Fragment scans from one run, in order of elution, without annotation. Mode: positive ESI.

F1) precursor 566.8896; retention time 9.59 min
132.989/20,
133.106/20,
158.962/50,
183.138/18,
184.887/12,
200.960/10,
226.951/100,
233.149/18,
252.871/21,
263.117/5,
280.892/18,
294.935/18,
295.089/16,
297.940/14,
303.142/13,
322.860/13,
339.996/12,
351.142/10,
375.234/11,
395.203/11,
417.271/11,
423.223/20,
443.375/14,
467.333/12,
505.310/14,
528.411/7,
564.180/11

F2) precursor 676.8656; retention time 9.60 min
146.978/9,
158.968/11,
164.082/8,
170.091/9,
200.951/100,
201.956/7,
243.018/7,
268.938/10,
311.248/7,
327.133/7,
336.931/29,
337.861/9,
338.944/11,
378.301/11,
393.224/9,
404.904/8,
405.829/6,
462.839/8,
466.523/7,
467.533/8,
470.328/7,
497.414/7,
512.345/8,
540.321/8,
555.488/9,
556.187/7,
572.673/10,
642.620/9

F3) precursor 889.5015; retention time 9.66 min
107.970/11,
158.963/13,
175.952/14,
200.956/10,
226.955/30,
255.905/9,
280.899/18,
336.929/9,
354.908/10,
378.929/9,
381.300/11,
423.226/11,
428.085/9,
446.987/12,
466.534/9,
485.192/10,
528.920/9,
546.446/11,
563.846/9,
735.844/9,
796.606/11,
804.613/9,
818.588/12,
820.474/11,
821.517/100,
822.526/38,
823.535/15,
843.533/12

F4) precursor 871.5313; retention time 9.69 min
117.865/9,
200.951/9,
226.952/22,
243.938/13,
265.960/11,
310.931/10,
334.133/11,
374.869/11,
393.312/16,
394.880/9,
395.893/9,
396.903/9,
448.927/10,
466.539/13,
473.511/11,
492.890/10,
514.912/10,
528.943/14,
569.308/13,
651.861/9,
676.846/13,
692.866/11,
802.791/10,
806.561/11,
807.421/11,
809.560/9,
845.846/10,
871.540/100

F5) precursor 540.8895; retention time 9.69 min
132.994/9,
134.999/16,
158.958/10,
197.970/12,
200.952/100,
201.012/6,
201.094/6,
201.952/10,
202.955/11,
208.105/8,
226.953/28,
238.108/15,
242.842/12,
253.979/14,
268.941/10,
282.278/13,
282.315/12,
291.154/11,
367.213/10,
407.070/8,
424.211/7,
473.273/13,
479.240/14,
509.265/10,
535.246/10,
538.557/13,
539.273/11,
539.384/8

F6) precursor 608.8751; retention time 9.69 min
158.978/12,
173.128/8,
200.951/100,
202.955/11,
226.956/8,
245.080/9,
250.156/7,
252.884/10,
254.284/8,
265.963/9,
268.937/13,
270.968/13,
279.194/9,
288.971/8,
290.170/9,
320.865/9,
336.927/22,
338.827/8,
355.070/10,
377.261/9,
382.988/9,
405.838/8,
416.898/9,
417.207/11,
443.309/10,
459.281/11,
527.438/8,
562.666/8

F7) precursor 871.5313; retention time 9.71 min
158.961/15,
200.953/9,
216.915/16,
226.952/14,
233.141/9,
259.935/11,
294.935/11,
311.935/10,
341.007/13,
362.926/20,
430.922/10,
446.702/9,
448.934/10,
463.908/15,
464.864/9,
530.872/10,
569.916/13,
574.067/11,
593.260/9,
602.823/9,
624.777/11,
632.807/11,
667.744/10,
785.830/10,
801.500/10,
806.583/9,
866.835/9,
871.535/100

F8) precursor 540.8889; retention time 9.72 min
90.981/19,
132.964/12,
132.992/13,
137.015/13,
150.127/16,
174.951/12,
175.960/11,
184.080/15,
200.953/100,
202.989/13,
203.074/10,
226.960/18,
227.950/13,
238.080/16,
244.884/14,
252.890/7,
271.123/14,
276.934/9,
279.197/16,
317.892/13,
320.880/7,
338.264/13,
340.184/12,
364.180/11,
404.320/14,
538.589/10,
538.797/13,
539.355/10

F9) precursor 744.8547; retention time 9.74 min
129.989/15,
184.071/19,
200.955/82,
202.103/15,
216.922/17,
265.163/13,
265.964/18,
268.944/15,
269.876/20,
270.970/14,
287.961/16,
298.003/16,
320.852/12,
327.200/12,
336.927/100,
337.913/18,
382.300/17,
404.914/19,
406.830/16,
417.321/12,
472.906/30,
542.398/12,
582.260/17,
601.446/14,
607.111/13,
615.861/14,
664.442/13,
741.601/13

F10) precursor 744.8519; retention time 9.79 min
135.000/22,
158.967/28,
193.090/18,
200.952/34,
226.951/16,
228.948/16,
268.942/18,
294.938/21,
301.155/18,
304.139/16,
310.927/18,
311.935/16,
326.217/17,
336.928/100,
395.925/18,
404.909/33,
405.831/19,
413.278/19,
416.967/16,
430.915/18,
446.908/22,
448.909/20,
465.238/17,
479.319/17,
609.497/20,
609.782/19,
631.782/16,
650.826/19

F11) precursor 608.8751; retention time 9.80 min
158.965/22,
200.951/100,
201.963/9,
218.101/11,
225.077/21,
237.117/11,
242.145/9,
243.948/15,
251.089/11,
266.984/10,
268.946/12,
270.864/10,
270.979/13,
271.910/12,
318.933/11,
336.922/15,
341.128/12,
350.283/12,
380.776/11,
384.864/9,
395.921/10,
428.292/11,
441.288/10,
457.199/10,
497.401/13,
542.847/15,
605.215/9,
606.406/13

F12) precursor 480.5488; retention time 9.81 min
90.975/6,
135.003/5,
138.030/6,
158.968/5,
175.947/6,
176.933/7,
184.069/8,
214.250/10,
222.182/5,
223.099/5,
228.268/10,
229.268/6,
233.108/2,
238.148/6,
251.121/8,
259.048/9,
270.321/4,
317.198/7,
347.142/8,
353.127/7,
407.247/6,
419.295/5,
421.197/5,
429.726/4,
435.260/5,
442.372/4,
478.331/6,
480.549/100

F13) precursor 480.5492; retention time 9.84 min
186.942/8,
200.950/8,
207.918/6,
216.924/5,
227.010/5,
237.111/8,
241.251/4,
242.287/6,
307.182/8,
330.060/8,
352.181/6,
393.288/5,
407.472/3,
413.124/3,
421.219/6,
432.971/5,
445.286/7,
476.066/9,
478.550/7,
480.552/100

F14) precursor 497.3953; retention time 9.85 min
135.003/6,
158.965/40,
159.961/4,
162.991/4,
175.953/5,
216.151/4,
226.952/4,
227.968/5,
230.913/5,
259.016/3,
281.170/4,
291.804/4,
300.806/3,
307.829/4,
343.268/6,
387.188/5,
391.271/3,
427.333/6,
435.236/4,
448.399/4,
455.346/4,
467.172/5,
475.997/4,
494.560/5,
495.311/3,
495.369/3,
495.408/3,
497.396/100

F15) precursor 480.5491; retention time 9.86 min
107.964/4,
148.927/4,
184.131/4,
184.888/4,
185.880/4,
200.953/5,
226.253/4,
242.286/6,
243.280/6,
265.102/3,
275.159/4,
319.175/3,
321.045/6,
347.236/6,
423.799/5,
441.293/5,
453.335/5,
461.281/4,
465.105/3,
478.362/4,
478.754/3,
480.551/100

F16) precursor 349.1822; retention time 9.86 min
91.055/17,
128.956/10,
240.103/12,
263.158/11,
308.200/13,
314.147/8,
337.164/9,
349.185/100

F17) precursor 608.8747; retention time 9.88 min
135.980/9,
150.127/9,
158.964/19,
167.146/13,
169.034/10,
173.079/9,
174.951/12,
200.952/100,
203.029/9,
226.952/25,
230.925/11,
239.945/10,
249.113/10,
265.961/10,
267.202/8,
268.932/16,
270.979/10,
295.155/10,
321.883/9,
324.211/8,
336.929/8,
337.196/10,
340.963/8,
441.314/9,
442.313/12,
489.393/9,
517.495/8,
543.130/11

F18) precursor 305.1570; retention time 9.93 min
91.055/17,
126.973/16,
135.102/14,
160.006/16,
160.990/16,
212.205/10,
212.238/56,
213.238/15,
213.901/7,
218.154/16,
236.120/12,
248.153/22,
249.166/17,
276.160/11,
288.194/20,
289.178/18,
291.165/21,
293.114/13,
303.186/13,
305.157/100

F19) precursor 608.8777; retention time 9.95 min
135.002/10,
147.113/13,
200.952/100,
202.955/10,
203.000/17,
207.138/14,
207.170/14,
226.955/22,
232.919/14,
237.095/11,
240.904/11,
252.872/17,
268.951/11,
272.867/13,
286.268/10,
314.244/11,
318.013/12,
336.926/26,
355.073/14,
368.182/12,
400.285/10,
402.857/13,
446.903/10,
455.310/17,
461.232/11,
605.380/13,
606.431/10,
607.365/12

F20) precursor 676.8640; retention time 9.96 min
125.020/15,
130.966/18,
135.007/17,
158.962/15,
175.129/17,
200.951/100,
201.950/13,
212.964/15,
226.952/36,
230.163/14,
243.935/15,
265.960/13,
268.945/17,
281.283/17,
336.852/13,
336.928/47,
337.934/14,
338.957/16,
380.915/19,
388.844/17,
404.270/22,
437.221/18,
485.368/13,
503.448/14,
514.792/14,
546.851/14,
587.524/14,
641.850/14

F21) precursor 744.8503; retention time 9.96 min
129.988/13,
150.131/19,
172.030/12,
184.070/46,
200.951/100,
216.924/14,
226.950/46,
236.211/15,
243.944/12,
280.902/17,
294.927/15,
336.929/91,
337.846/14,
337.930/17,
353.272/12,
362.909/12,
385.876/14,
404.915/32,
406.917/15,
410.845/18,
412.068/16,
416.873/13,
471.374/16,
475.245/13,
524.845/13,
556.827/16,
587.428/16,
712.623/14

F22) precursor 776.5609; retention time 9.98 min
135.005/9,
146.980/9,
156.987/9,
158.967/14,
200.951/15,
201.958/7,
226.954/15,
233.016/10,
265.957/7,
294.928/9,
368.874/10,
371.044/8,
385.156/7,
394.880/8,
395.073/8,
404.920/9,
421.906/7,
504.875/7,
507.869/8,
515.874/8,
518.354/8,
540.877/7,
645.515/9,
674.802/9,
709.836/7,
718.633/8,
774.526/7,
776.562/100

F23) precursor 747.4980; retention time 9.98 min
150.129/14,
176.975/15,
182.915/15,
184.073/13,
200.954/53,
226.947/33,
239.957/15,
264.926/14,
269.049/13,
270.981/16,
280.895/16,
325.028/14,
336.930/37,
338.973/13,
358.844/20,
363.254/14,
404.918/24,
405.946/19,
451.881/20,
469.260/19,
471.292/15,
476.825/15,
491.392/20,
542.807/15,
582.859/17,
682.740/14,
712.388/17,
747.499/100

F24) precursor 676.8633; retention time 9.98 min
135.001/10,
158.964/13,
174.133/14,
200.953/100,
215.978/10,
226.954/27,
247.206/15,
257.046/11,
268.948/10,
270.016/12,
270.985/10,
275.921/10,
280.915/13,
281.924/8,
298.067/10,
320.862/12,
328.936/10,
336.926/42,
337.828/8,
347.253/8,
378.917/14,
421.261/13,
433.401/9,
434.819/9,
449.022/11,
472.878/10,
531.440/10,
639.849/13

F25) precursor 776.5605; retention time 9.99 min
158.966/10,
175.146/8,
200.952/8,
216.926/17,
226.950/21,
256.900/10,
268.941/7,
270.972/10,
300.892/7,
310.925/11,
350.890/7,
352.891/9,
353.920/8,
368.863/13,
370.918/7,
378.918/8,
420.876/10,
436.864/14,
488.310/9,
503.730/9,
507.121/7,
524.294/8,
562.813/9,
593.452/8,
639.534/9,
718.880/8,
774.595/9,
776.566/100

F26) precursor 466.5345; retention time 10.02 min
90.979/12,
118.946/12,
132.983/7,
134.087/9,
169.050/5,
190.909/16,
197.971/11,
204.060/10,
217.121/11,
244.863/10,
261.138/11,
266.101/8,
270.318/13,
289.169/7,
312.080/8,
312.140/7,
313.206/7,
354.097/9,
396.992/8,
401.239/9,
453.815/5,
464.261/9,
464.351/7,
466.538/100

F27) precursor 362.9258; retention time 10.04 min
90.979/16,
104.966/16,
158.964/100,
166.092/15,
166.123/11,
179.143/12,
182.894/15,
205.036/11,
206.160/11,
206.872/20,
217.103/12,
226.953/68,
227.127/22,
230.067/13,
249.119/13,
251.136/12,
262.215/16,
283.122/12,
294.940/18,
305.094/11,
308.231/11,
321.199/13,
329.320/16,
331.262/12,
360.317/12,
361.169/10,
361.244/56,
361.342/17

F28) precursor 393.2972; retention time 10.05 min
58.916/72,
90.971/44,
107.966/73,
137.129/52,
158.963/36,
179.140/100,
182.891/35,
226.950/47,
235.096/63,
282.175/32,
293.141/67,
305.209/42,
322.251/75,
323.262/54,
334.166/60,
350.275/60,
352.065/47

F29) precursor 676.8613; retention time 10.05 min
158.966/12,
173.081/11,
200.951/100,
201.957/13,
226.954/23,
233.918/15,
242.938/13,
248.890/16,
270.985/11,
282.269/15,
320.852/13,
336.929/68,
337.865/11,
338.962/12,
349.233/14,
391.247/14,
430.932/12,
447.914/13,
466.213/12,
472.893/12,
485.851/11,
515.884/11,
559.852/15,
567.136/12,
589.533/14,
609.497/14,
633.463/12,
674.592/13

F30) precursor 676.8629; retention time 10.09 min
69.092/12,
129.986/9,
158.964/10,
192.918/9,
194.189/11,
200.951/100,
200.983/11,
201.955/10,
206.039/9,
249.184/10,
252.873/12,
269.957/9,
310.915/10,
320.851/9,
333.165/11,
333.947/11,
336.925/19,
404.909/22,
446.898/20,
447.833/13,
475.326/10,
489.427/9,
499.094/10,
584.772/9,
641.924/10,
645.535/10,
673.527/12,
674.331/10

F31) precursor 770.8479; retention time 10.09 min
129.986/18,
184.068/22,
200.959/17,
226.951/100,
227.961/19,
228.945/23,
243.939/20,
265.966/24,
318.886/20,
335.253/17,
362.920/31,
364.947/20,
374.198/16,
376.836/23,
379.173/19,
381.288/20,
430.922/16,
446.904/17,
454.257/20,
464.897/21,
469.366/22,
498.898/27,
525.437/19,
546.822/16,
563.458/16,
645.524/18,
683.868/18,
767.488/32

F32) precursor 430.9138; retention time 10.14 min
80.088/15,
90.978/22,
110.110/16,
127.145/14,
135.076/17,
137.097/20,
149.092/18,
158.964/80,
161.092/18,
163.115/35,
165.089/100,
165.167/13,
166.093/21,
177.094/14,
178.094/13,
191.107/28,
205.125/30,
217.158/14,
226.949/34,
234.153/17,
243.176/17,
261.178/20,
269.130/19,
273.141/16,
356.307/17,
401.339/17,
429.163/15,
429.359/14

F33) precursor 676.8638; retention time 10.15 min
107.965/16,
123.043/14,
200.952/100,
201.957/17,
202.954/16,
226.950/14,
227.949/13,
238.113/12,
253.877/11,
254.940/13,
255.939/12,
270.974/13,
320.864/12,
335.107/10,
336.930/71,
378.928/14,
389.845/12,
390.242/11,
393.289/11,
404.935/14,
409.159/15,
421.170/16,
421.252/11,
481.350/12,
622.350/15,
657.517/14,
673.395/12,
674.521/14

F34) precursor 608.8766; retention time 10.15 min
135.004/12,
150.932/8,
158.963/9,
200.952/100,
201.962/10,
202.949/9,
226.951/9,
227.006/13,
242.953/10,
260.943/7,
265.963/9,
267.966/8,
269.963/8,
320.872/7,
336.924/8,
337.926/10,
342.765/8,
362.847/13,
371.166/10,
403.235/10,
431.302/13,
439.215/9,
469.271/11,
469.353/7,
475.313/6,
496.766/7,
561.494/10,
606.452/8

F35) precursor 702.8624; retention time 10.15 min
158.963/42,
194.077/11,
200.948/15,
215.028/15,
216.920/10,
226.951/100,
228.956/13,
249.143/12,
273.134/16,
294.931/18,
294.957/15,
319.109/11,
337.129/10,
362.859/10,
362.932/26,
393.310/17,
404.915/12,
415.824/11,
494.577/10,
498.875/11,
513.431/14,
612.682/12,
616.871/11,
645.518/11,
657.297/12,
671.403/11,
699.475/23,
700.675/12

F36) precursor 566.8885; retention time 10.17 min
99.076/11,
140.078/9,
158.964/47,
176.970/11,
195.060/11,
200.949/9,
201.243/8,
226.951/100,
227.962/12,
229.942/9,
237.110/8,
258.227/7,
259.915/9,
271.112/8,
275.257/9,
282.279/10,
294.939/7,
299.295/8,
310.310/10,
329.037/10,
340.360/8,
384.114/7,
396.185/7,
419.241/7,
434.881/14,
500.776/10,
533.368/8,
565.325/16

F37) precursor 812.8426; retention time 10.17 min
150.131/21,
151.130/12,
177.083/15,
184.076/13,
200.952/30,
218.912/11,
226.947/13,
238.900/13,
243.947/14,
267.051/12,
267.133/11,
320.879/11,
336.929/100,
404.911/26,
406.941/12,
420.909/13,
438.899/15,
473.904/13,
490.880/11,
492.875/14,
495.747/11,
540.889/12,
610.001/11,
674.843/13,
696.269/13,
703.798/12,
733.912/16,
809.557/12

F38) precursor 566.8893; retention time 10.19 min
123.043/10,
131.093/10,
150.119/17,
156.192/11,
158.966/58,
182.896/12,
184.890/9,
197.976/8,
224.993/12,
226.951/100,
227.957/15,
228.888/12,
249.147/12,
252.877/8,
282.281/11,
282.315/11,
294.940/26,
299.330/13,
314.033/17,
323.108/11,
348.857/8,
390.101/9,
410.873/9,
465.907/11,
481.268/11,
504.417/12,
507.098/8,
545.334/10

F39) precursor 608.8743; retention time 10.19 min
109.125/7,
158.963/10,
189.013/10,
200.953/100,
201.956/18,
226.953/25,
242.941/10,
244.000/8,
250.874/7,
252.875/9,
283.215/8,
292.187/7,
324.139/9,
327.213/6,
336.191/7,
336.927/16,
361.201/7,
361.269/8,
384.879/7,
404.911/8,
441.229/11,
451.348/8,
472.896/8,
540.882/8,
579.424/6,
588.392/7,
605.370/8,
606.438/6

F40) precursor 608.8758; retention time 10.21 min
135.000/8,
158.966/15,
169.042/8,
191.145/7,
200.952/100,
201.953/13,
206.088/8,
218.889/8,
227.952/8,
237.111/8,
242.935/9,
265.954/11,
270.975/8,
273.089/8,
280.896/10,
283.255/9,
310.930/8,
336.924/23,
339.164/9,
363.201/8,
383.452/8,
423.232/7,
463.312/10,
486.346/7,
543.320/7,
574.834/7,
606.370/11,
606.811/10

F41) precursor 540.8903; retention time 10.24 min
135.000/11,
139.067/13,
158.965/20,
171.097/15,
173.076/13,
197.970/14,
200.950/100,
205.058/9,
216.917/12,
226.951/16,
231.142/14,
270.866/9,
285.244/22,
286.250/11,
294.867/10,
310.887/11,
311.263/13,
338.167/15,
351.180/9,
384.793/11,
410.191/12,
437.278/12,
457.163/13,
499.245/15,
521.430/11,
538.590/11,
539.230/15,
539.341/10

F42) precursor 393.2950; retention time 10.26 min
112.120/85,
123.078/54,
132.989/37,
136.072/100,
149.016/61,
149.128/61,
150.121/50,
158.965/72,
192.177/57,
203.011/32,
219.787/71,
226.943/85,
247.171/44,
275.164/47,
289.217/51,
308.131/36,
317.270/74,
319.191/64,
323.300/57,
327.115/46,
331.141/35,
333.281/65,
391.187/55

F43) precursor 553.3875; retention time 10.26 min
128.957/17,
129.986/11,
158.964/27,
200.957/11,
238.903/10,
263.198/15,
265.959/18,
281.262/14,
282.887/13,
284.294/12,
301.184/15,
309.968/11,
313.180/100,
314.181/38,
315.168/11,
348.246/19,
349.172/12,
373.254/11,
417.124/13,
482.275/11,
484.383/12,
493.303/10,
497.263/11,
550.587/16,
550.635/14,
551.382/14,
551.632/13,
553.388/14

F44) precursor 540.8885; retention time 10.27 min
133.991/13,
135.002/13,
165.049/14,
173.083/22,
174.014/12,
181.081/17,
200.953/100,
201.956/20,
218.956/14,
219.021/14,
224.948/13,
226.949/13,
227.955/14,
249.152/14,
257.265/20,
260.172/12,
267.061/19,
270.979/13,
317.132/15,
336.179/13,
361.045/13,
371.150/21,
407.149/17,
425.214/15,
463.310/15,
470.349/14,
497.298/18,
538.836/18

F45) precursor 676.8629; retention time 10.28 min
156.944/11,
158.962/10,
200.951/100,
226.949/20,
243.935/9,
268.931/12,
270.971/9,
272.967/9,
275.168/8,
289.205/9,
336.927/33,
370.071/10,
385.879/10,
396.891/9,
404.903/9,
415.302/9,
431.336/10,
436.875/8,
447.387/8,
451.315/9,
480.936/8,
487.382/8,
493.751/10,
503.372/9,
503.791/8,
513.031/9,
641.935/8,
644.888/8

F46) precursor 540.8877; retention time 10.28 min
135.005/14,
158.965/10,
197.973/9,
200.952/100,
202.085/9,
202.960/10,
219.130/9,
226.941/15,
265.156/11,
270.883/12,
270.965/9,
271.313/11,
289.177/10,
295.154/9,
330.114/9,
330.172/9,
338.128/10,
338.344/9,
405.265/14,
406.159/10,
409.225/9,
455.310/10,
456.377/11,
468.281/10,
481.355/10,
498.139/11,
514.294/10,
520.573/9

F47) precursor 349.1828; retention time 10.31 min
109.102/5,
213.017/12,
228.049/9,
230.064/8,
259.247/8,
315.287/6,
349.184/100

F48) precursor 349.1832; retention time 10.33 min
165.145/10,
191.173/16,
261.124/15,
347.184/12,
349.184/100

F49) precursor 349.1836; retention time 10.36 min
129.989/14,
205.093/11,
237.136/8,
261.131/12,
333.152/9,
349.182/100

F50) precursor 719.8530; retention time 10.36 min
135.003/16,
158.960/17,
184.073/18,
226.951/100,
242.938/14,
243.939/24,
259.057/15,
289.253/13,
294.943/38,
309.136/13,
310.829/13,
311.931/15,
320.874/13,
359.257/14,
362.909/13,
365.268/14,
369.881/16,
371.325/14,
379.825/14,
379.906/16,
380.927/15,
393.304/13,
420.898/19,
447.901/22,
456.824/16,
494.567/14,
598.857/21,
654.553/18

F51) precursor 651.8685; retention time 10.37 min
107.964/13,
132.982/16,
158.965/26,
175.038/13,
200.953/17,
226.952/100,
242.852/12,
242.925/19,
243.942/53,
263.119/13,
268.952/13,
294.944/18,
295.863/14,
295.949/13,
311.927/15,
313.135/17,
321.865/17,
342.173/13,
347.143/15,
378.909/21,
401.293/18,
421.164/15,
423.274/19,
448.264/22,
449.225/13,
556.809/18,
648.473/14,
649.437/13

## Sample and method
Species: Acropora yongei
Instrument: maXis
Extract: 70% methanol
Material: coral tissue extract
Method: C18 UPLC, positive ESI, maXis Q-TOF
Study: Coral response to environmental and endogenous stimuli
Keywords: coral, bleaching, growth, ontogeny
